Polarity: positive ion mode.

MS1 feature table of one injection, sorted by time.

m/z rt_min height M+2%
649.644 17.12 2.8e1 -
556.583 17.12 2.7e1 -
663.654 17.12 2.5e1 -
751.513 17.12 2.1e1 -
536.513 17.12 4.8e1 -
676.662 17.12 3.8e1 -
637.637 17.12 3.5e1 -
510.485 17.12 3.2e1 -
579.572 17.12 2.6e1 -
547.482 17.12 2.2e1 -
602.562 17.13 3.8e1 -
609.602 17.13 3.4e1 -
686.654 17.13 2.2e1 -
691.517 17.13 1.9e1 -
141.961 17.13 1.6e1 -
600.517 17.14 3.8e1 -
534.498 17.14 3.4e1 -
519.466 17.14 2.8e1 -
656.608 17.14 2.2e1 -
394.344 17.14 1.7e1 -
517.441 17.14 1.5e1 -
590.554 17.15 4.7e1 -
678.671 17.15 3.4e1 -
628.579 17.15 2.9e1 -
625.647 17.15 2.4e1 -
570.595 17.16 2.0e1 -
698.660 17.16 1.9e1 -
732.726 17.16 1.3e1 -
616.572 17.17 4.3e1 -
651.653 17.17 2.5e1 -
518.456 17.17 1.9e1 -
413.276 17.17 4.6e1 -
660.638 17.17 4.2e1 -
526.533 17.17 3.5e1 -
546.493 17.17 2.8e1 -
124.086 17.17 1.2e1 -
630.591 17.18 4.2e1 -
487.360 17.18 3.6e1 -
579.559 17.18 2.7e1 -
639.655 17.18 1.8e1 -
495.464 17.18 1.7e1 -
402.283 17.18 1.0e1 -
576.545 17.19 4.8e1 -
588.540 17.19 4.2e1 -
265.964 17.19 2.4e1 -
273.169 17.19 2.0e1 -
400.303 17.19 1.6e1 -
624.640 17.20 3.9e1 -
520.478 17.20 3.1e1 -
546.506 17.20 2.9e1 -
650.656 17.21 4.5e1 -
443.325 17.21 4.5e1 -
960.567 17.21 4.5e1 -
567.559 17.21 3.1e1 -
621.609 17.21 3.0e1 -
684.614 17.21 2.4e1 -
635.628 17.21 2.4e1 -
583.602 17.21 2.2e1 -
631.603 17.21 2.0e1 -
679.683 17.21 1.7e1 -
568.571 17.22 4.8e1 -
602.557 17.22 4.5e1 -
658.622 17.22 2.5e1 -
421.335 17.22 2.3e1 -
482.457 17.22 2.1e1 -
533.485 17.22 1.7e1 -
730.717 17.22 1.7e1 -
419.320 17.23 4.3e1 -
313.237 17.23 4.0e1 -
129.989 17.23 2.5e1 -
341.263 17.23 2.5e1 -
506.468 17.23 2.3e1 -
528.551 17.23 1.6e1 -
513.515 17.23 1.5e1 -
491.435 17.23 1.5e1 -
466.425 17.23 1.4e1 -
553.552 17.23 3.8e1 -
574.527 17.23 3.4e1 -
619.598 17.23 2.9e1 -
512.520 17.23 2.8e1 -
598.616 17.23 2.7e1 -
540.547 17.24 4.0e1 -
217.106 17.24 3.1e1 -
663.663 17.24 2.0e1 -
541.558 17.24 1.7e1 -
595.587 17.25 4.3e1 -
487.370 17.25 4.2e1 -
445.324 17.25 3.1e1 -
637.638 17.25 2.8e1 -
702.699 17.25 2.5e1 -
649.652 17.25 2.4e1 -
617.575 17.25 2.1e1 -
517.360 17.25 1.8e1 -
530.465 17.25 1.7e1 -
450.387 17.25 1.3e1 -
716.684 17.25 1.1e1 -
401.292 17.26 4.3e1 -
554.558 17.26 4.3e1 -
652.676 17.26 3.1e1 -
526.532 17.26 2.8e1 -
633.609 17.26 2.7e1 -
521.486 17.26 1.8e1 -
732.722 17.26 1.3e1 -
592.587 17.27 4.8e1 -
487.360 17.27 4.1e1 -
678.681 17.27 3.2e1 -
473.348 17.27 2.1e1 -
483.474 17.27 1.9e1 -
577.389 17.27 1.6e1 -
408.377 17.27 1.3e1 -
717.573 17.27 1.0e1 -
357.261 17.28 4.4e1 -
650.644 17.28 4.1e1 -
680.694 17.28 2.9e1 -
575.398 17.28 2.1e1 -
954.624 17.28 1.4e1 -
136.020 17.28 1.4e1 -
562.539 17.28 4.4e1 -
526.421 17.28 2.7e1 -
539.534 17.28 2.4e1 -
527.421 17.28 2.1e1 -
644.605 17.29 4.4e1 -
681.478 17.29 4.3e1 -
421.333 17.29 2.4e1 -
103.960 17.29 2.1e1 -
261.133 17.29 2.0e1 -
756.657 17.29 1.3e1 -
576.410 17.29 1.2e1 -
129.990 17.30 2.8e1 -
341.273 17.30 2.4e1 -
563.531 17.30 2.3e1 -
738.554 17.30 2.0e1 -
705.561 17.30 2.0e1 -
704.701 17.30 2.0e1 -
359.243 17.30 1.5e1 -
443.330 17.31 4.3e1 -
568.581 17.31 4.2e1 -
649.632 17.31 2.5e1 -
549.521 17.31 2.2e1 -
703.403 17.31 2.1e1 -
687.672 17.31 1.6e1 -
844.646 17.32 3.9e1 -
721.503 17.32 3.8e1 -
579.552 17.32 3.0e1 -
737.534 17.32 3.0e1 -
659.631 17.32 1.6e1 -
615.571 17.32 1.5e1 -
845.635 17.33 2.9e1 -
265.962 17.33 2.7e1 -
508.478 17.33 2.4e1 -
661.641 17.33 2.1e1 -
749.550 17.33 1.9e1 -
601.536 17.33 1.9e1 -
691.503 17.33 1.6e1 -
584.625 17.33 1.5e1 -
577.402 17.33 1.4e1 -
513.405 17.33 1.2e1 -
1347.887 17.34 4.3e1 -
742.487 17.34 3.5e1 -
722.521 17.34 2.6e1 -
954.651 17.34 1.5e1 -
696.520 17.34 4.5e1 -
548.507 17.34 3.6e1 -
371.271 17.34 2.7e1 -
273.169 17.34 1.9e1 -
927.215 17.34 8.1e0 -
650.649 17.35 4.3e1 -
766.519 17.35 3.5e1 -
635.623 17.35 3.2e1 -
733.537 17.35 2.9e1 -
662.653 17.36 4.5e1 -
660.632 17.36 4.4e1 -
743.495 17.36 3.0e1 -
721.510 17.36 2.9e1 -
498.504 17.36 2.2e1 -
640.575 17.36 1.7e1 -
758.203 17.37 1.3e1 -
674.651 17.38 3.2e1 -
560.513 17.38 3.2e1 -
665.672 17.38 2.7e1 -
686.642 17.38 2.4e1 -
602.563 17.39 4.6e1 -
524.514 17.39 3.7e1 -
540.546 17.39 3.4e1 -
217.104 17.39 3.1e1 -
591.552 17.39 2.9e1 -
705.531 17.39 2.8e1 -
532.482 17.39 1.9e1 -
638.642 17.39 3.4e1 -
703.556 17.39 3.4e1 -
528.550 17.39 2.4e1 -
603.585 17.39 1.9e1 -
542.441 17.39 1.8e1 -
540.434 17.39 1.4e1 -
667.686 17.39 1.2e1 -
644.612 17.40 3.0e1 -
103.958 17.40 2.5e1 -
704.717 17.40 1.9e1 109
467.429 17.40 1.6e1 -
673.631 17.40 1.3e1 -
